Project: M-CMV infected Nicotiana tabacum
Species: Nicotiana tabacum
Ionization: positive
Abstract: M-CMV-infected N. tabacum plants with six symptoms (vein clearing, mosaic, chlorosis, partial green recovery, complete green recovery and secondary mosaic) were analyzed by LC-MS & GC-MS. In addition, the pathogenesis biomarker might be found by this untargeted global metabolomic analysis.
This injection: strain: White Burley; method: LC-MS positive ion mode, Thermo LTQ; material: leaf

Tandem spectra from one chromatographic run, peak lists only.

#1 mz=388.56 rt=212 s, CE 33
'312.54','21'
'313.31','100'
'324.53','10'
'325.26','53'
'342.37','4'
'343.44','20'
'370.48','16'
'371.29','86'

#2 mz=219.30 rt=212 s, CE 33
'69.78','5'
'87.94','22'
'101.96','17'
'106.00','19'
'174.20','5'
'200.25','100'
'201.13','13'

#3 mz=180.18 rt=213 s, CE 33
'132.05','11'
'132.98','69'
'133.98','70'
'135.05','16'
'148.11','6'
'151.12','5'
'161.04','8'
'162.42','35'
'163.07','100'

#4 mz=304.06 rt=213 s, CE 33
'199.12','26'
'285.42','7'
'286.39','33'
'287.05','100'

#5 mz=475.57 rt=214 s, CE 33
'163.07','100'
'164.12','8'
'375.38','6'

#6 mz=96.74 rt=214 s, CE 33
'68.91','1'
'96.94','100'

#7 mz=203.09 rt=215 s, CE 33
'159.03','100'
'160.11','11'
'184.21','5'
'185.09','30'
'185.99','5'

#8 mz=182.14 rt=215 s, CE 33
'133.07','47'
'134.05','100'
'135.02','48'
'136.04','7'

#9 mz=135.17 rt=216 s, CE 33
'88.98','1'
'135.03','100'

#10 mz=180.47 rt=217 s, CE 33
'132.14','9'
'133.01','67'
'133.99','100'
'135.04','19'

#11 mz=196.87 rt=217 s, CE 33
'150.02','4'
'151.04','10'
'152.12','4'
'160.99','6'
'163.00','62'
'164.14','100'
'165.13','29'
'169.02','8'
'178.17','28'
'179.13','32'
'180.25','18'
'196.81','6'

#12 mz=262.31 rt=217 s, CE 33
'200.15','100'
'201.27','13'
'244.15','13'

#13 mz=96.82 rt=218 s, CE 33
'67.98','1'
'68.92','1'
'96.97','100'

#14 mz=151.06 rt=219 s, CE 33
'122.02','17'
'122.92','100'
'123.95','13'
'150.99','30'

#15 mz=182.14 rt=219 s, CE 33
'133.00','44'
'134.02','100'
'134.95','41'
'135.99','5'

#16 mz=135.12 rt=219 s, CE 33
'88.95','12'
'106.94','1'
'134.94','100'

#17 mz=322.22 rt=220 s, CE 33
'305.31','100'

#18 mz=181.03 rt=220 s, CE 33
'132.02','8'
'133.07','65'
'134.00','100'
'134.95','21'
'162.11','5'
'162.96','12'

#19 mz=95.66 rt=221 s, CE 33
'94.96','55'
'96.00','100'

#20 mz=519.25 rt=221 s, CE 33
'217.21','5'
'291.33','6'
'321.30','15'
'323.18','48'
'327.36','19'
'339.20','30'
'341.32','100'
'357.16','59'
'501.20','9'

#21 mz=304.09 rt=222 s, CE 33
'199.05','18'
'285.28','5'
'286.81','100'

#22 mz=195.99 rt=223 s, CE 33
'163.22','39'
'163.86','100'
'177.06','7'
'178.05','7'
'181.94','4'

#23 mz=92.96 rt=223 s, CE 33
'60.88','26'
'74.85','2'
'92.98','100'

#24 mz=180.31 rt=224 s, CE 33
'132.20','18'
'132.97','66'
'134.06','100'
'135.10','18'
'162.14','6'
'163.06','30'

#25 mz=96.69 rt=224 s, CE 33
'54.94','1'
'96.85','100'

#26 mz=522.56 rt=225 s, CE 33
'191.99','14'
'193.10','5'
'227.13','5'
'328.20','10'
'329.24','100'
'330.31','20'
'331.30','5'
'503.40','17'
'504.38','43'
'505.42','23'

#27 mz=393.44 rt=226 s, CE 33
'148.97','100'
'149.95','64'
'167.03','28'
'168.12','15'
'184.99','23'
'203.08','35'
'231.15','28'
'242.98','20'
'260.55','14'
'261.19','37'
'262.14','11'
'265.11','18'
'273.24','19'
'278.83','18'
'280.02','39'
'333.44','11'
'360.28','10'
'361.18','17'
'374.26','19'
'375.27','31'
'376.19','20'
'384.32','49'

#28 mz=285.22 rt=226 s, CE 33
'135.14','7'
'146.94','19'
'147.95','5'
'211.07','14'
'223.07','22'
'229.30','10'
'230.34','6'
'238.18','5'
'239.27','8'
'240.33','5'
'241.04','5'
'241.96','6'
'248.77','9'
'249.38','7'
'252.14','10'
'253.04','13'
'256.43','9'
'257.23','17'
'258.30','19'
'266.26','25'
'267.20','100'
'268.27','14'

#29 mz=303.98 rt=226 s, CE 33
'198.97','20'
'200.08','7'
'285.72','8'
'286.75','100'

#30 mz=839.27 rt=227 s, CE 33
'554.48','9'
'627.50','6'
'659.20','43'
'677.55','8'
'788.35','6'
'789.46','11'
'802.38','8'
'803.41','5'
'820.83','23'
'821.49','100'

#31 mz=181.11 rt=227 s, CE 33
'131.95','7'
'132.98','73'
'134.02','100'
'135.13','23'
'148.95','4'
'161.89','5'
'162.98','22'

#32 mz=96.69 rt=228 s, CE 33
'95.82','100'
'96.94','76'

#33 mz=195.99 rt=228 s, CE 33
'163.19','23'
'164.01','100'
'177.00','6'
'178.00','6'
'179.05','4'
'181.65','4'

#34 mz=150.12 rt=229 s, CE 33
'116.98','1'
'121.19','1'
'122.07','6'
'123.15','14'
'130.16','3'
'130.95','15'
'132.01','21'
'133.10','3'
'148.06','1'
'150.00','100'

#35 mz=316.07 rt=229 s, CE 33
'245.17','5'
'269.15','4'
'270.21','5'
'271.21','16'
'272.33','4'
'283.06','8'
'297.25','9'
'298.45','18'
'299.20','100'

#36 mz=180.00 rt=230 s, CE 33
'132.00','14'
'133.03','48'
'133.99','25'
'151.01','5'
'161.02','5'
'161.93','4'
'162.99','100'

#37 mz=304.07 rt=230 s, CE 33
'166.13','36'
'199.18','19'
'270.98','5'
'285.22','5'
'286.86','100'

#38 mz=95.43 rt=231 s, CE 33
'62.96','1'
'95.80','100'

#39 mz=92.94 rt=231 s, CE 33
'60.89','20'
'74.82','2'
'93.06','100'

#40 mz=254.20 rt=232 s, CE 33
'148.98','4'
'236.99','100'

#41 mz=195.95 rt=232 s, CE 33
'149.17','5'
'150.20','6'
'163.01','17'
'163.94','100'
'176.98','7'
'178.06','6'
'181.87','4'

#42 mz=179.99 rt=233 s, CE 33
'132.01','32'
'133.06','100'
'134.05','50'
'135.07','6'
'150.93','5'
'160.98','8'
'162.10','12'
'162.96','77'

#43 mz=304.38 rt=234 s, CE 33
'173.13','8'
'199.16','19'
'217.27','5'
'248.34','5'
'285.69','6'
'286.88','100'

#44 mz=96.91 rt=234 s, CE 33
'95.88','100'
'96.80','90'

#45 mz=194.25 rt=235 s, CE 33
'166.05','100'
'167.03','15'

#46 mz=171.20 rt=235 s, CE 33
'71.95','12'
'88.88','100'
'152.03','4'
'153.01','13'

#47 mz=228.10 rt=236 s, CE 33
'209.15','6'
'211.03','100'

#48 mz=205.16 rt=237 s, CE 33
'149.09','9'
'168.98','9'
'170.02','31'
'186.08','47'
'187.08','100'
'188.06','6'

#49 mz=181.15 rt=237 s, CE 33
'132.06','7'
'133.04','74'
'134.03','100'
'135.07','25'
'148.88','5'
'162.07','6'
'163.10','31'

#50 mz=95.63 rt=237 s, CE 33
'94.92','43'
'95.92','100'

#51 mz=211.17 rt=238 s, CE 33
'148.96','71'
'150.05','7'
'151.10','4'
'151.97','6'
'164.11','5'
'165.08','11'
'169.13','6'
'175.12','17'
'177.95','22'
'179.02','14'
'182.29','6'
'192.20','32'
'192.99','100'
'193.99','13'

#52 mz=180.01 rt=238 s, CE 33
'131.99','27'
'133.00','100'
'133.96','52'
'135.03','6'
'151.06','6'
'161.05','9'
'162.20','15'
'163.11','77'

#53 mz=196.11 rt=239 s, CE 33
'149.07','4'
'149.98','100'
'163.13','10'
'163.90','48'

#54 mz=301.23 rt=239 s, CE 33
'133.05','100'
'134.05','79'
'270.22','6'
'271.32','7'

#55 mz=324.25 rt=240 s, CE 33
'172.06','7'
'189.99','48'
'191.14','12'
'293.19','10'
'294.17','100'
'295.16','27'

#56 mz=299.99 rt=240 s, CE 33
'131.91','11'
'132.89','100'
'134.00','8'
'270.24','9'

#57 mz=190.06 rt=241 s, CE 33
'155.24','4'
'172.87','100'

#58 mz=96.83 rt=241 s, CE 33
'68.94','1'
'96.90','100'

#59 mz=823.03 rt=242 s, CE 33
'506.49','11'
'510.40','5'
'536.33','9'
'538.36','100'
'627.38','27'
'628.46','10'
'643.51','12'
'659.22','60'
'660.33','25'
'661.21','4'
'670.48','4'
'698.28','24'
'699.44','17'
'700.19','27'
'789.16','11'
'790.23','6'
'791.15','9'
'803.64','7'
'804.82','16'
'805.64','19'
'807.36','4'

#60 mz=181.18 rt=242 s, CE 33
'132.01','7'
'133.05','72'
'134.09','100'
'135.04','25'
'148.92','5'
'162.01','5'
'163.01','26'

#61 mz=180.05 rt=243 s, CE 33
'95.02','4'
'131.88','24'
'133.02','100'
'133.94','78'
'134.95','12'
'148.07','4'
'160.99','8'
'162.14','15'
'162.98','67'

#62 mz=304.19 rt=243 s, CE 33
'199.21','21'
'285.38','7'
'286.41','34'
'287.12','100'

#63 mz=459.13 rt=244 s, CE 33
'135.09','14'
'175.14','26'
'193.17','36'
'211.17','100'
'423.18','22'
'440.43','7'
'441.31','11'
